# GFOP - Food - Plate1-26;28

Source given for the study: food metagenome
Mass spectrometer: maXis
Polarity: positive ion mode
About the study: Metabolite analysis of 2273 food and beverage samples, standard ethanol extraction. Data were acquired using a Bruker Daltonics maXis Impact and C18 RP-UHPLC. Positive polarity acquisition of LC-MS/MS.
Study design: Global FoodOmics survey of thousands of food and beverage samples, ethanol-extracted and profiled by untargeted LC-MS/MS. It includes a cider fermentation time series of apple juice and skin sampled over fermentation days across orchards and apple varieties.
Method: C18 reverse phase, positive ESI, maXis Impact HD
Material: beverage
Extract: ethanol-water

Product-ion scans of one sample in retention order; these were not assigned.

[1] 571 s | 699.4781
{365.1037, 92}|{505.3347, 51}|{563.3749, 39}|{699.4742, 999}

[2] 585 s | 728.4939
{117.0918, 44}|{337.1030, 96}|{365.1077, 85}|{467.4092, 75}|{563.3724, 39}|{728.4955, 999}

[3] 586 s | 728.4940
{337.1055, 611}|{338.1077, 206}|{451.3757, 49}|{467.4067, 55}|{728.4966, 999}

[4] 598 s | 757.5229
{175.1097, 38}|{184.0717, 62}|{337.0934, 39}|{389.2490, 76}|{451.3413, 119}|{563.3790, 53}|{755.4572, 106}|{757.5205, 999}

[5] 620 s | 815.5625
{117.0886, 30}|{184.0706, 21}|{284.8141, 27}|{337.1023, 58}|{389.2551, 22}|{447.3023, 39}|{505.3278, 35}|{563.3795, 33}|{621.4196, 26}|{815.5612, 999}

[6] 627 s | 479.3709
{257.2132, 250}|{479.3742, 999}

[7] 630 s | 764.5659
{365.1026, 17}|{764.5652, 999}

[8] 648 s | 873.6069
{117.0937, 45}|{186.1257, 38}|{190.8995, 37}|{365.1087, 63}|{447.2948, 28}|{505.3325, 35}|{563.3859, 29}|{621.4134, 51}|{679.4638, 44}|{873.6032, 999}

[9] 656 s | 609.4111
{310.3144, 46}|{447.2932, 31}|{607.4246, 31}|{609.4113, 999}

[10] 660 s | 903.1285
{117.0903, 23}|{175.1299, 22}|{389.2538, 24}|{447.2901, 37}|{505.3303, 30}|{563.3781, 31}|{621.4224, 36}|{679.4630, 41}|{901.6099, 40}|{903.1242, 999}

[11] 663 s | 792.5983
{190.8999, 33}|{792.5963, 999}

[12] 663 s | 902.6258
{81.0309, 40}|{87.0432, 31}|{157.1208, 40}|{186.1220, 39}|{365.1058, 36}|{389.2456, 42}|{563.3819, 49}|{621.4236, 33}|{900.1459, 37}|{902.6191, 999}

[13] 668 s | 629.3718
{365.1069, 401}|{389.2570, 211}|{438.2900, 194}|{447.2973, 168}|{563.3766, 213}|{621.4168, 205}|{629.3737, 999}

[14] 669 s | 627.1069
{190.8950, 131}|{380.2489, 113}|{389.2512, 119}|{438.2894, 115}|{447.2964, 144}|{505.3384, 159}|{621.4169, 110}|{623.0325, 208}|{624.0327, 999}|{625.0408, 117}

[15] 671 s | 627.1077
{365.1094, 144}|{389.2466, 209}|{409.2688, 133}|{447.2952, 160}|{496.3296, 87}|{505.3415, 101}|{525.3563, 87}|{542.0081, 104}|{621.4180, 156}|{624.0328, 999}

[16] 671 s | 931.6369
{117.0906, 27}|{157.1243, 45}|{365.1038, 35}|{447.2929, 36}|{505.3293, 33}|{563.3737, 38}|{621.4160, 29}|{679.4681, 31}|{795.5328, 27}|{931.6431, 999}

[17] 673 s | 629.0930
{409.2708, 34}|{409.7679, 19}|{438.2828, 24}|{447.2914, 21}|{467.3088, 24}|{496.3227, 28}|{505.3334, 29}|{621.4139, 19}|{622.4166, 20}|{629.0936, 999}

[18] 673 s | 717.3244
{327.2511, 42}|{383.3145, 110}|{405.2982, 62}|{549.4121, 999}|{550.4156, 324}|{551.4183, 72}

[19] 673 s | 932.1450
{389.2476, 30}|{447.2899, 27}|{505.3344, 33}|{563.3687, 24}|{621.4107, 36}|{679.4647, 28}|{795.5418, 32}|{929.6752, 26}|{930.6153, 172}|{932.1453, 999}

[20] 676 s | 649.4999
{209.1146, 54}|{337.1028, 413}|{338.1070, 75}|{427.3406, 76}|{439.3779, 58}|{447.3085, 60}|{449.3247, 205}|{461.3579, 50}|{647.4858, 405}|{649.5012, 999}

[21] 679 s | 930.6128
{200.1226, 38}|{475.2782, 39}|{533.3224, 32}|{535.4412, 29}|{591.3679, 45}|{707.4436, 30}|{765.5081, 37}|{928.1387, 41}|{928.6492, 36}|{930.6212, 999}

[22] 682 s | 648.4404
{209.1114, 174}|{337.1021, 300}|{338.1054, 44}|{365.1011, 36}|{439.3756, 54}|{447.3107, 226}|{448.3141, 65}|{467.3008, 47}|{621.4113, 35}|{648.4408, 999}

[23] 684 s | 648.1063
{209.1157, 25}|{337.1053, 125}|{351.2226, 26}|{389.2528, 38}|{438.2892, 35}|{447.2920, 49}|{467.3020, 31}|{563.3813, 32}|{621.4234, 32}|{648.1060, 999}

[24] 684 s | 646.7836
{337.1037, 999}|{380.2476, 385}|{389.2505, 387}|{409.2677, 240}|{438.2880, 292}|{447.2916, 370}|{505.3316, 543}|{563.3754, 263}|{621.4030, 280}|{621.4255, 336}

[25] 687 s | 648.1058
{337.1021, 75}|{389.2498, 30}|{409.2718, 20}|{438.2916, 27}|{447.2919, 33}|{467.3057, 27}|{505.3333, 20}|{563.3743, 33}|{621.4147, 26}|{648.1054, 999}

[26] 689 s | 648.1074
{265.1748, 18}|{337.1023, 49}|{389.2507, 26}|{438.2868, 17}|{447.2989, 30}|{467.3054, 24}|{496.3302, 29}|{505.3318, 17}|{563.3795, 15}|{648.1049, 999}

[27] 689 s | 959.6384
{99.0807, 49}|{117.0893, 43}|{157.1221, 44}|{186.1231, 70}|{621.4264, 47}|{649.4133, 62}|{737.5013, 44}|{957.1570, 71}|{957.6716, 44}|{959.6384, 999}

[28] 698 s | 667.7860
{175.1336, 19}|{365.1093, 28}|{380.2471, 23}|{389.2531, 21}|{438.2810, 21}|{447.2945, 35}|{467.3100, 21}|{525.3527, 22}|{621.4204, 21}|{667.7874, 999}

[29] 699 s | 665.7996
{87.0441, 577}|{117.0931, 657}|{409.2590, 817}|{409.7702, 639}|{438.2844, 750}|{447.2920, 861}|{467.3102, 999}|{496.3235, 737}|{621.4174, 706}|{651.7632, 848}

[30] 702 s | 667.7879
{380.2467, 21}|{389.2536, 18}|{409.2682, 18}|{438.2848, 28}|{447.2994, 18}|{496.3276, 18}|{505.3334, 30}|{525.3516, 25}|{621.4220, 25}|{667.7870, 999}

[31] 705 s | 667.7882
{380.2454, 24}|{389.2492, 21}|{409.2674, 25}|{438.2895, 21}|{447.2898, 16}|{467.3121, 20}|{496.3310, 21}|{505.3320, 18}|{621.4179, 19}|{667.7877, 999}

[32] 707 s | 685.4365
{685.4357, 999}

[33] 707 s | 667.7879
{351.2198, 18}|{380.2424, 25}|{438.2917, 19}|{447.2943, 22}|{495.2651, 18}|{496.2678, 41}|{496.3312, 21}|{552.3351, 29}|{608.3947, 31}|{667.7877, 999}

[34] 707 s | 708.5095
{439.2011, 83}|{495.2655, 554}|{496.2699, 208}|{551.3268, 976}|{552.3306, 356}|{607.3914, 999}|{608.3931, 458}|{663.4540, 966}|{664.4590, 498}|{665.4623, 111}

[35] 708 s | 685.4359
{685.4357, 999}

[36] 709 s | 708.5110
{495.2654, 687}|{496.2703, 195}|{551.3285, 899}|{552.3331, 397}|{607.3911, 999}|{608.3958, 442}|{609.3980, 83}|{663.4534, 994}|{664.4570, 422}|{665.4615, 134}

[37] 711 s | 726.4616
{685.4359, 999}|{686.4393, 460}|{687.4418, 104}

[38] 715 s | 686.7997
{87.0438, 23}|{409.2751, 34}|{409.7690, 38}|{438.2948, 25}|{452.2809, 26}|{467.3050, 31}|{621.4156, 24}|{671.1232, 25}|{679.4528, 24}|{686.7986, 999}

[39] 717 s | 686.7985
{389.2528, 30}|{447.2886, 40}|{467.3068, 32}|{496.3265, 32}|{505.3344, 25}|{525.3477, 27}|{554.3679, 26}|{670.7759, 23}|{679.4628, 34}|{686.7988, 999}

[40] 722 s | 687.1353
{186.1237, 19}|{380.2447, 30}|{409.2646, 24}|{438.2851, 32}|{467.3090, 30}|{563.3755, 24}|{621.4200, 18}|{679.4499, 20}|{685.4371, 73}|{687.1345, 999}

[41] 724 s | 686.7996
{380.2430, 22}|{389.2498, 19}|{409.2621, 22}|{438.2859, 37}|{447.2941, 20}|{467.3080, 30}|{505.3354, 22}|{563.3787, 20}|{679.4540, 28}|{686.7998, 999}

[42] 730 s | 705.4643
{99.0787, 45}|{365.1137, 52}|{394.2357, 54}|{423.2667, 53}|{452.2801, 69}|{641.5128, 230}|{642.5129, 76}|{686.7930, 50}|{687.1306, 49}|{705.4677, 999}

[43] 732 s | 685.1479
{389.2497, 418}|{409.2697, 492}|{447.2883, 409}|{467.3027, 999}|{496.3256, 630}|{683.4432, 709}

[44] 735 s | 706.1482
{365.1362, 31}|{438.2881, 29}|{447.2907, 36}|{496.3338, 26}|{496.8316, 36}|{525.3531, 50}|{568.8729, 29}|{690.1153, 26}|{703.5497, 41}|{706.1478, 999}

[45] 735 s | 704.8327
{157.1187, 549}|{365.1009, 649}|{365.1326, 502}|{389.2543, 568}|{409.2665, 947}|{438.2855, 857}|{467.3013, 592}|{496.8338, 601}|{525.3533, 521}|{701.5299, 999}

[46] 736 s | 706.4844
{389.2505, 20}|{437.2775, 16}|{438.2876, 28}|{438.7847, 17}|{447.2903, 19}|{467.3005, 29}|{496.8206, 17}|{525.3482, 16}|{679.4559, 16}|{706.4825, 999}

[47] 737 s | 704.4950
{117.0906, 630}|{380.2458, 450}|{438.2842, 528}|{447.2904, 482}|{467.3078, 999}|{467.8067, 461}|{496.3262, 823}|{525.3499, 447}|{621.4101, 457}|{690.4585, 605}

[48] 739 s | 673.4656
{383.3151, 148}|{384.3238, 48}|{405.3002, 83}|{406.3037, 35}|{411.3445, 30}|{439.3803, 52}|{461.3612, 46}|{605.4746, 999}|{606.4779, 448}|{607.4880, 83}

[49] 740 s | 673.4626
{90.9746, 43}|{383.3152, 109}|{405.2974, 53}|{433.3336, 30}|{439.3796, 50}|{440.3838, 39}|{461.3566, 59}|{605.4761, 999}|{606.4792, 430}|{607.4869, 48}

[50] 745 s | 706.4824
{380.2461, 20}|{389.2498, 21}|{409.2695, 20}|{438.2883, 26}|{438.7892, 22}|{447.2928, 21}|{505.3413, 20}|{679.4654, 24}|{703.5455, 26}|{706.4837, 999}

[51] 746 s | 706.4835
{157.1025, 18}|{389.2484, 16}|{438.2878, 28}|{438.7883, 23}|{496.3297, 32}|{505.3391, 22}|{554.3724, 16}|{679.4684, 21}|{703.5487, 21}|{706.4815, 999}

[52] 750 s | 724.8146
{452.2889, 62}|{657.5071, 204}|{658.5130, 75}|{685.4282, 156}|{686.4346, 63}|{706.1553, 229}|{706.4789, 261}|{706.8004, 60}|{710.1532, 63}|{724.8141, 999}

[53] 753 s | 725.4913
{365.1168, 27}|{409.2659, 35}|{685.4351, 87}|{706.1396, 40}|{706.4901, 51}|{706.8254, 30}|{725.4926, 999}

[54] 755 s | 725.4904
{233.1745, 35}|{380.2415, 40}|{409.2623, 45}|{438.2754, 39}|{467.3047, 38}|{496.3243, 41}|{525.3502, 35}|{685.4387, 63}|{706.1483, 40}|{725.4946, 999}

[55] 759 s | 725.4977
{186.1234, 19}|{380.2485, 34}|{389.2543, 19}|{409.2674, 21}|{438.2857, 36}|{467.3030, 34}|{496.3279, 37}|{525.3593, 31}|{563.3838, 24}|{725.4959, 999}

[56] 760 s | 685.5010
{337.1030, 52}|{617.5112, 999}|{618.5153, 450}|{619.5140, 129}|{683.4363, 51}

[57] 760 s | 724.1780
{389.2520, 557}|{409.2676, 947}|{409.7677, 617}|{438.2898, 999}|{447.2879, 773}|{496.3251, 605}|{505.3308, 668}|{525.3502, 539}|{621.4147, 658}|{679.4603, 787}

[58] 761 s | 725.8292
{380.2448, 30}|{389.2474, 24}|{409.2619, 20}|{438.2891, 29}|{447.2949, 21}|{467.3065, 29}|{496.3300, 25}|{525.3480, 19}|{679.4582, 24}|{725.8292, 999}

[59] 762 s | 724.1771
{380.2471, 548}|{389.2485, 591}|{409.2701, 999}|{438.2877, 675}|{447.2875, 641}|{496.3294, 697}|{505.3289, 504}|{525.3536, 588}|{679.4573, 526}|{680.4633, 489}

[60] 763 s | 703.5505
{265.1767, 117}|{293.2081, 48}|{311.2191, 30}|{439.3761, 34}|{440.3798, 28}|{461.3620, 35}|{481.3830, 26}|{503.3748, 85}|{504.3745, 53}|{703.5494, 999}

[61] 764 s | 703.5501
{183.1766, 39}|{237.1463, 51}|{265.1775, 211}|{293.2077, 35}|{365.1329, 37}|{439.3751, 41}|{475.3417, 59}|{503.3704, 166}|{504.3758, 75}|{703.5488, 999}

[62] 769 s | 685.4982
{90.9754, 37}|{617.5120, 999}|{618.5109, 338}|{619.5236, 70}|{620.5228, 35}

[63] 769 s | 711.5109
{90.9774, 36}|{365.1115, 32}|{643.5276, 999}|{644.5255, 508}|{645.5320, 116}

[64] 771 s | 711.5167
{90.9759, 53}|{643.5284, 999}|{644.5290, 434}|{645.5332, 142}

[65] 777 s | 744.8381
{226.9506, 61}|{322.2066, 48}|{467.3031, 45}|{679.4650, 55}|{725.4968, 54}|{726.1804, 64}|{744.8433, 999}

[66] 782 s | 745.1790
{186.1192, 37}|{365.1016, 32}|{409.2662, 62}|{438.2827, 31}|{496.8318, 34}|{525.8539, 29}|{612.4175, 35}|{679.4621, 27}|{709.3802, 154}|{745.1786, 999}

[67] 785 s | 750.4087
{709.3809, 999}|{710.3847, 450}|{711.3810, 485}|{712.3822, 158}|{713.3888, 37}

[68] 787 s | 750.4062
{709.3810, 999}|{710.3846, 440}|{711.3802, 489}|{712.3818, 166}|{713.3875, 31}

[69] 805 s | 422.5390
{131.0006, 999}|{149.0113, 871}|{167.0205, 352}|{297.4863, 295}|{327.4897, 230}|{348.5068, 163}|{376.5160, 157}

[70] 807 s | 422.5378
{131.0000, 999}|{149.0101, 982}|{167.0205, 697}|{234.8958, 235}|{413.9741, 181}
